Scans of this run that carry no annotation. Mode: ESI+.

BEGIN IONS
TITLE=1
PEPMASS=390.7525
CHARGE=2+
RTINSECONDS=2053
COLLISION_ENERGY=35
537.494 100
244.116 59
440.269 39
341.275 33
634.444 6
538.578 6
553.438 5
381.785 3
228.196 2
245.192 2
470.784 2
652.225 1
635.353 1
533.310 1
504.314 1
END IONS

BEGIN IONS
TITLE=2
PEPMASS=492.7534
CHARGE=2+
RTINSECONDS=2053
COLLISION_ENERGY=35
838.435 100
483.912 22
524.339 15
461.253 10
638.474 6
820.501 6
671.716 5
484.820 4
146.982 4
739.537 3
662.745 3
448.225 3
839.571 2
475.381 2
656.324 2
821.443 2
647.293 2
663.424 2
857.570 2
781.710 2
582.083 1
438.001 1
442.884 1
672.786 1
574.294 1
411.265 1
347.255 1
435.071 1
END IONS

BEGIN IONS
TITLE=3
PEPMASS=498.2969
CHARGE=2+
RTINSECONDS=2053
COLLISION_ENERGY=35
489.503 100
752.501 66
735.544 28
244.151 28
734.785 10
753.475 9
440.361 8
539.362 6
556.337 6
736.602 5
425.344 4
480.515 3
553.114 2
468.177 1
557.400 1
491.516 1
717.583 1
780.618 1
416.705 1
END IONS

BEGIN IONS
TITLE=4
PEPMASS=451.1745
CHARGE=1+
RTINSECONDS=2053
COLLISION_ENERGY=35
433.220 100
415.171 58
397.279 2
247.174 2
439.111 1
337.207 1
441.451 1
END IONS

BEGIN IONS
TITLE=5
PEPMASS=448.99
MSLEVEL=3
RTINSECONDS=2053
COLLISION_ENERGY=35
439.941 100
431.024 36
383.622 22
374.464 13
243.182 8
261.077 6
422.307 5
360.643 4
132.071 4
376.353 3
384.288 3
392.649 2
426.120 2
244.333 2
440.688 2
388.390 2
434.389 2
241.153 2
296.097 2
416.961 1
369.836 1
END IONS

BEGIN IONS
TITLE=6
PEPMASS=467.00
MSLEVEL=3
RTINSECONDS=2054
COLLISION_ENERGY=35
448.770 100
449.501 37
433.873 24
457.932 16
439.758 16
401.622 12
392.420 9
440.463 8
243.233 6
261.268 6
337.245 5
383.631 5
431.540 5
391.225 3
443.754 3
459.076 3
455.221 3
430.736 3
445.784 3
435.078 2
451.683 2
390.219 2
376.905 2
131.906 1
265.281 1
221.606 1
END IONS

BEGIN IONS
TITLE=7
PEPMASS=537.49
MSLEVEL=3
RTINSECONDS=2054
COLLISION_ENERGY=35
519.409 100
323.261 42
341.363 10
424.388 9
409.218 7
422.355 7
393.301 7
520.458 6
306.345 4
438.473 4
509.516 4
310.000 2
440.534 1
351.379 1
448.575 1
466.485 1
468.486 1
END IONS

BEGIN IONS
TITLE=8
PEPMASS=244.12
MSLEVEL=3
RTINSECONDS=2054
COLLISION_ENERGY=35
147.029 100
227.002 69
130.243 7
225.978 5
129.565 4
116.106 2
197.881 1
END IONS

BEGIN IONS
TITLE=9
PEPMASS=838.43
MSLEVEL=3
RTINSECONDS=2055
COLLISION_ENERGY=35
820.449 100
821.539 36
802.457 10
803.403 6
810.385 6
551.310 5
524.390 3
776.282 3
706.639 3
652.557 3
437.297 3
794.418 2
633.641 2
716.197 2
634.392 2
340.160 2
411.107 2
593.353 2
436.390 2
506.490 1
724.555 1
751.869 1
608.433 1
618.474 1
END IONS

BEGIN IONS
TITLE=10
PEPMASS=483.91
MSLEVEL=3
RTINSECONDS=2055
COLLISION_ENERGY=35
146.942 100
411.324 68
466.413 63
443.387 55
228.928 44
391.277 39
423.808 23
400.436 22
472.396 22
END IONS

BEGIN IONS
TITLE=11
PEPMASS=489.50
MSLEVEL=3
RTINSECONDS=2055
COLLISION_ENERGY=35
244.173 100
480.720 33
416.346 22
440.318 22
425.187 13
466.850 7
407.492 6
481.411 4
326.733 4
360.005 4
402.381 4
226.983 4
431.569 2
482.012 2
309.219 2
340.356 2
366.783 2
121.110 2
END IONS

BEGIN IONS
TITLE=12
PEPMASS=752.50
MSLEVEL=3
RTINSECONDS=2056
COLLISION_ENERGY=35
735.553 100
734.575 89
537.417 11
717.498 10
522.230 10
523.289 3
520.294 3
540.361 2
539.112 2
509.402 2
722.788 2
409.538 2
412.085 2
505.494 2
653.467 2
639.483 1
716.183 1
707.610 1
652.331 1
647.935 1
621.817 1
665.402 1
567.229 1
308.416 1
END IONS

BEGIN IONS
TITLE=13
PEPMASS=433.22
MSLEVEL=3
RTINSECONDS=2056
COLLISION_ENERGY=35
415.262 100
397.302 14
337.141 10
247.053 3
359.137 1
395.702 1
END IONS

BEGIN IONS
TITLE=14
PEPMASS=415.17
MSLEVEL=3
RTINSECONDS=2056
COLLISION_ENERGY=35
397.180 100
337.215 74
289.244 7
254.145 7
221.940 7
272.270 5
196.245 2
193.909 2
284.461 2
263.043 2
322.169 1
355.327 1
245.189 1
END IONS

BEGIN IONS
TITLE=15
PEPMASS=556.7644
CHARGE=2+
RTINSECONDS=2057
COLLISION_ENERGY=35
448.757 100
466.717 31
433.736 29
538.610 29
788.636 11
457.800 10
439.935 7
541.537 4
765.377 3
449.717 3
932.569 3
503.376 3
547.914 2
394.804 2
529.794 2
475.705 2
636.534 2
502.422 2
450.530 2
698.614 1
816.263 1
592.526 1
480.899 1
467.636 1
963.479 1
END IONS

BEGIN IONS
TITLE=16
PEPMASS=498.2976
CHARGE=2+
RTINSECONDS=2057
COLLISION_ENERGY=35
489.464 100
752.500 85
735.510 46
244.154 39
753.581 11
440.333 10
734.679 10
556.420 9
539.492 8
736.538 6
425.268 5
490.551 3
717.508 2
537.383 2
480.365 2
538.641 2
540.509 1
581.178 1
578.180 1
END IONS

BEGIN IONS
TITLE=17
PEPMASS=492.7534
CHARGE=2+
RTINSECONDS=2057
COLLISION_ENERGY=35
838.479 100
483.893 23
524.379 12
461.242 10
638.375 6
820.514 6
739.508 4
411.326 4
419.709 4
147.052 3
574.419 2
484.924 2
821.595 2
672.089 2
839.412 2
654.560 1
347.168 1
246.080 1
448.188 1
END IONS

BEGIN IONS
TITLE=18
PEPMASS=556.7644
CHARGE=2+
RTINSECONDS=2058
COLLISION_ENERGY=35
448.901 100
538.781 42
433.978 34
466.865 33
788.542 13
547.681 10
457.770 8
439.868 5
449.975 4
765.570 4
789.556 3
475.990 3
514.825 2
529.730 2
932.510 2
606.418 2
914.639 2
458.377 1
435.294 1
531.021 1
475.326 1
539.679 1
866.343 1
468.318 1
END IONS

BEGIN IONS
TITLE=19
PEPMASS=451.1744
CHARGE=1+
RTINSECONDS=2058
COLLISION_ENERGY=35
433.160 100
415.187 58
247.158 2
397.410 1
END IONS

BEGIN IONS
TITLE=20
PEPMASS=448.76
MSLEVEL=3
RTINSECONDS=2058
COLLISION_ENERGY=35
439.855 100
383.308 34
430.644 26
374.332 14
243.110 12
131.963 4
261.104 3
425.734 3
369.297 3
360.157 2
433.816 2
442.122 2
417.923 2
421.959 2
318.723 1
440.785 1
197.147 1
416.605 1
END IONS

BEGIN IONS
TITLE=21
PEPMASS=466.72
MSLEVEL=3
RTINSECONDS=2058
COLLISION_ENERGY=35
448.795 100
433.866 92
457.777 40
439.763 38
261.132 9
385.575 7
430.340 7
392.518 6
424.589 6
390.049 5
372.464 5
451.753 2
END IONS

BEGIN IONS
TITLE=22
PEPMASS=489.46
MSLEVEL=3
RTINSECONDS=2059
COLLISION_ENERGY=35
244.208 100
480.665 55
440.442 40
366.884 31
416.269 28
407.356 26
416.930 19
226.119 17
431.501 16
227.295 10
402.360 9
245.332 8
425.238 6
441.474 5
422.785 5
353.721 4
326.122 4
467.151 4
481.323 4
342.682 2
228.265 2
209.987 1
343.370 1
439.814 1
END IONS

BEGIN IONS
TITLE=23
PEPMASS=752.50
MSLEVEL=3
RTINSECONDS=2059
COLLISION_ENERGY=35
735.502 100
734.475 72
522.482 11
537.582 8
538.639 6
717.561 5
504.570 4
523.382 4
556.660 4
409.337 3
722.267 2
707.753 2
666.347 2
408.458 2
724.680 2
635.422 2
655.807 1
325.117 1
540.484 1
652.598 1
END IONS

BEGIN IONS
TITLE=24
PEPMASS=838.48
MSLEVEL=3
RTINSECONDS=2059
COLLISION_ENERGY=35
820.539 100
821.519 41
802.579 19
437.256 13
803.614 12
551.476 8
810.699 7
707.416 4
636.352 4
654.481 4
626.838 4
608.630 4
739.639 4
703.537 4
409.221 3
634.552 3
721.202 3
793.500 2
776.090 2
446.622 2
662.442 2
515.993 2
785.166 2
724.594 2
620.330 1
496.251 1
564.653 1
411.266 1
END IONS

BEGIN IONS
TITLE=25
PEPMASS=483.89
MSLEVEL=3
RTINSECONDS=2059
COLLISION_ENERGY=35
475.364 100
410.973 68
443.266 48
441.630 43
296.224 20
185.314 19
397.069 14
391.718 11
444.393 10
393.122 10
147.180 8
450.817 8
END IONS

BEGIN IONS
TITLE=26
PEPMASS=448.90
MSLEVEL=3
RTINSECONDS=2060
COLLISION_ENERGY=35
439.888 100
383.352 26
430.761 23
374.553 15
243.105 15
309.721 8
416.713 5
426.639 4
367.786 3
261.187 3
360.673 3
420.928 3
395.301 3
244.466 2
197.129 2
310.369 2
132.024 2
421.979 2
440.903 1
431.684 1
END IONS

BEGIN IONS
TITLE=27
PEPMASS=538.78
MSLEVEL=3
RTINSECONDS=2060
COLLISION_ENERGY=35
448.440 100
439.772 71
457.855 38
520.919 31
248.252 26
390.563 18
511.997 18
442.431 12
245.448 11
326.090 10
END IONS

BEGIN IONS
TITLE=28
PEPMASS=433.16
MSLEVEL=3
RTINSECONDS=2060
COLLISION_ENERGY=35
415.233 100
397.240 12
337.177 8
247.160 3
289.199 1
290.223 1
END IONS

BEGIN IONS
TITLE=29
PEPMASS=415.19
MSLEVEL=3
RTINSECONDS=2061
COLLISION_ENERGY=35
397.252 100
337.130 79
221.876 6
289.169 4
243.249 3
254.117 2
193.987 2
300.176 2
355.256 2
272.102 2
263.106 2
281.868 2
280.965 2
END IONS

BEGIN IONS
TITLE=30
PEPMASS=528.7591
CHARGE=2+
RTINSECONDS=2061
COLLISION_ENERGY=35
924.534 100
462.970 50
520.099 32
925.573 30
754.528 26
650.404 11
407.328 10
591.484 10
813.480 9
511.076 9
811.380 9
466.370 7
453.940 6
448.826 5
812.713 4
814.504 4
244.055 4
755.571 4
520.864 3
517.042 3
303.020 3
651.400 2
592.525 2
504.417 2
465.644 2
227.274 1
505.466 1
514.357 1
END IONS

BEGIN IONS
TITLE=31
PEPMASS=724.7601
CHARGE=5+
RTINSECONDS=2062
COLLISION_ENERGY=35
836.025 100
831.628 89
710.812 84
681.951 60
1988.326 60
840.548 58
786.521 55
1990.735 52
1873.923 50
678.279 47
827.110 46
692.607 44
856.550 42
782.043 39
1955.953 39
1963.452 37
822.479 36
860.920 33
1977.093 32
865.508 29
714.339 26
1969.546 25
1965.488 23
1940.179 22
675.908 19
774.524 19
263.103 19
707.132 18
END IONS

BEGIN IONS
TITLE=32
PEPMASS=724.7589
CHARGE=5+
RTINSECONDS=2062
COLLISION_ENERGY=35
835.985 100
710.669 71
831.610 60
1976.678 58
1988.224 54
681.736 45
840.387 44
827.116 33
786.445 32
1998.944 31
782.172 30
674.657 27
822.538 26
1996.290 26
1969.435 26
678.158 26
685.332 23
714.179 23
856.341 22
1944.843 22
852.025 21
1995.564 21
672.309 18
706.956 17
1994.677 17
692.899 17
1761.258 16
688.647 16
END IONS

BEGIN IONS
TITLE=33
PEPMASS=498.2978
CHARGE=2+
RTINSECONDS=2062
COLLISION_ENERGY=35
489.462 100
752.519 72
735.545 33
244.162 28
753.578 17
734.697 13
556.392 8
539.299 7
440.383 7
425.462 5
736.516 3
441.284 1
443.273 1
490.549 1
706.637 1
717.389 1
780.711 1
END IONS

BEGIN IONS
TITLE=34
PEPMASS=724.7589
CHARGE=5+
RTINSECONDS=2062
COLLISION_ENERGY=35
1960.438 100
831.622 36
710.664 29
1994.060 29
681.998 22
827.002 21
835.900 19
840.786 18
786.841 16
782.229 15
1983.777 14
1961.741 13
714.373 12
865.785 12
1951.107 12
1954.776 12
1992.829 11
1973.349 11
856.601 11
692.713 9
852.092 9
804.084 8
707.374 8
684.901 8
1990.423 8
688.932 7
685.705 7
1981.341 7
END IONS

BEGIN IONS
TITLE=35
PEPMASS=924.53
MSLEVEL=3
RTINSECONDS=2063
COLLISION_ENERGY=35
896.539 100
811.552 9
906.418 3
754.530 3
879.608 2
894.451 2
795.465 2
810.522 2
878.533 1
422.302 1
END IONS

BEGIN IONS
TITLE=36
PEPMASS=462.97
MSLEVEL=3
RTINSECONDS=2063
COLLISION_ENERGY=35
449.015 100
453.809 67
380.799 30
406.381 19
397.115 11
420.298 10
414.541 9
381.537 9
451.968 8
372.226 6
439.881 6
351.812 6
261.305 4
445.093 3
348.388 3
383.506 2
END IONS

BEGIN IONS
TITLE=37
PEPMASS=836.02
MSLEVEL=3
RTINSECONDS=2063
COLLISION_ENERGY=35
781.923 100
777.911 98
752.050 63
795.576 58
806.069 55
754.858 53
822.968 34
786.425 32
738.634 28
729.789 24
602.650 15
END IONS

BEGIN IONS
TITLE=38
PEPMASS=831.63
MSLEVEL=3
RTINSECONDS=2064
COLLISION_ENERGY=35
773.188 100
782.237 100
774.494 66
724.942 66
777.878 42
763.795 40
768.954 39
817.787 38
801.736 38
791.447 34
813.818 34
765.440 21
784.612 20
752.023 10
END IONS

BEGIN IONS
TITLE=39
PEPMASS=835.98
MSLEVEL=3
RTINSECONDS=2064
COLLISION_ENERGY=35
822.290 100
782.038 90
746.153 64
760.869 62
777.512 57
701.165 46
765.579 46
759.858 44
741.624 42
725.266 42
773.144 40
685.628 38
703.983 35
818.225 34
758.034 31
729.284 20
373.709 18
754.669 14
737.173 9
733.645 7
736.269 7
728.028 6
764.228 6
766.755 6
END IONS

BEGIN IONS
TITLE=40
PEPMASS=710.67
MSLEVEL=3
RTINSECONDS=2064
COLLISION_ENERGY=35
671.153 100
677.864 64
696.393 62
670.417 47
693.666 43
660.491 33
639.927 15
263.427 14
665.568 14
614.106 13
692.706 12
654.330 11
675.287 11
667.793 10
679.064 8
402.932 7
372.598 6
661.693 6
END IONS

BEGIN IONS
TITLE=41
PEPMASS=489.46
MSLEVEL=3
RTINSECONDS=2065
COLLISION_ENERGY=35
244.103 100
440.304 30
480.623 25
416.327 18
368.430 9
425.382 9
366.788 8
146.883 6
441.479 6
407.349 5
426.595 5
326.412 5
382.783 4
402.940 4
431.147 3
354.872 3
345.570 3
197.990 2
342.987 2
227.129 2
228.249 2
197.254 1
358.770 1
END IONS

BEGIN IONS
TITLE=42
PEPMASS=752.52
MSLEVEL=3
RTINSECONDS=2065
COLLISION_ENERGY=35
735.473 100
734.562 69
717.550 7
537.560 7
716.490 6
504.349 5
556.452 3
409.378 3
707.460 3
522.327 2
616.540 2
523.218 2
344.068 1
326.258 1
699.525 1
653.601 1
655.645 1
227.957 1
END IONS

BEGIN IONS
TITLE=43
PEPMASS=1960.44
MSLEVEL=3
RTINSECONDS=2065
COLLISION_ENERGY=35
1946.412 100
1908.347 99
1940.709 85
1911.858 83
1919.903 69
1889.540 53
1910.765 43
1907.416 35
1909.047 31
1920.695 30
1934.617 26
1849.913 25
1916.836 24
1937.064 23
1923.098 22
1953.180 20
1814.716 19
1850.705 17
1813.357 16
1894.604 15
1902.500 14
1825.893 12
1943.292 12
1938.286 12
1926.310 10
1905.216 9
1923.976 8
1900.522 8
END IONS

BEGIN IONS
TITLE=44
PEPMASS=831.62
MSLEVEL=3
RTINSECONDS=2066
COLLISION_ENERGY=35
813.395 100
782.037 54
792.386 45
817.987 45
818.797 45
752.596 44
769.830 42
806.315 37
744.347 31
804.629 31
732.466 27
765.645 21
768.801 19
814.017 17
798.838 17
714.477 16
774.505 12
809.108 12
540.635 9
760.411 9
782.733 8
376.279 6
716.608 3
END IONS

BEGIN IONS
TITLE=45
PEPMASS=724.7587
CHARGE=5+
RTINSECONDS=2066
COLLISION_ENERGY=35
710.662 100
831.598 97
714.251 93
681.849 84
827.121 80
1956.978 76
836.234 72
1962.306 67
707.150 63
856.403 49
840.481 47
786.602 47
1892.656 46
1974.127 45
782.154 40
678.320 40
822.529 39
672.530 34
852.016 34
865.389 34
689.243 33
674.663 31
861.230 29
1939.150 27
685.378 27
1982.446 26
668.535 25
703.644 24
END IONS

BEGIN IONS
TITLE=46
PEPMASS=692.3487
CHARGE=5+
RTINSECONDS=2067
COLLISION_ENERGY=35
1972.302 100
1986.781 57
795.511 50
800.208 42
790.977 31
678.332 27
786.546 27
1997.074 21
1964.827 21
741.472 19
781.933 18
681.881 18
1960.158 16
660.148 13
745.927 12
676.139 9
750.315 8
825.087 8
763.103 7
1990.768 7
1979.853 7
263.139 7
1973.658 7
1977.788 6
672.409 6
1953.491 6
1970.912 6
733.990 6
END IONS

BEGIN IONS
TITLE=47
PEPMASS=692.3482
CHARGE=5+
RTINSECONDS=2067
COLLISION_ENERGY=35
1950.142 100
795.604 58
800.118 50
791.053 47
786.564 39
1988.026 29
782.156 25
681.848 19
678.376 19
1956.682 18
741.551 15
746.060 15
1999.842 12
645.952 11
1955.808 10
1965.454 10
750.528 10
1969.952 10
755.036 10
656.174 9
660.287 9
1989.424 9
674.591 9
649.662 8
263.216 8
820.359 8
811.362 7
825.239 7
END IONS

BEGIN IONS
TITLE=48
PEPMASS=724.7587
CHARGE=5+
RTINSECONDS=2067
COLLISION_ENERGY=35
1986.590 100
1940.202 88
1985.300 73
1994.033 66
1951.384 35
710.637 35
681.892 29
1977.048 28
835.951 25
1911.685 22
1964.392 21
786.452 20
1975.153 18
1989.900 17
1974.311 15
1935.680 15
1954.023 14
1944.394 14
706.673 14
678.273 14
856.649 13
817.876 13
852.045 12
1996.463 12
1904.450 12
1950.336 12
675.846 12
685.230 11
END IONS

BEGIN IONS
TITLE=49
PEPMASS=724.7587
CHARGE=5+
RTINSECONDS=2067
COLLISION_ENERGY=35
710.830 100
681.921 95
831.628 68
1939.544 51
836.156 50
678.379 48
714.325 47
1989.344 45
1932.476 43
1993.999 38
786.698 37
826.801 37
856.634 36
822.587 35
1961.321 34
1914.370 32
827.477 31
861.105 29
685.597 28
781.772 27
865.478 26
1992.936 26
676.082 25
1990.769 25
1963.228 25
852.112 21
782.471 21
1940.150 19
END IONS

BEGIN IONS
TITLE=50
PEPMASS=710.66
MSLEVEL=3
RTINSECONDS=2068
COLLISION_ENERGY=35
667.483 100
670.980 56
655.466 45
674.391 44
687.998 44
644.207 36
696.364 30
590.338 25
660.417 23
677.362 17
653.969 14
263.025 7
650.645 5
231.685 4
663.991 4
479.951 4
END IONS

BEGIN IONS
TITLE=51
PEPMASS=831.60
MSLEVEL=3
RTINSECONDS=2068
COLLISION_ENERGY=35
781.701 100
813.588 76
786.671 45
791.435 27
808.717 26
817.988 17
778.059 15
732.561 13
747.753 11
792.669 10
750.485 7
745.102 3
END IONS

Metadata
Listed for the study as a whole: food metagenome, blank sample
Mass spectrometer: LTQ-FT (Thermo Fisher Scientific)
Sample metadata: food: Lactic acid bacteria beverages; organism: food metagenome
Dataset: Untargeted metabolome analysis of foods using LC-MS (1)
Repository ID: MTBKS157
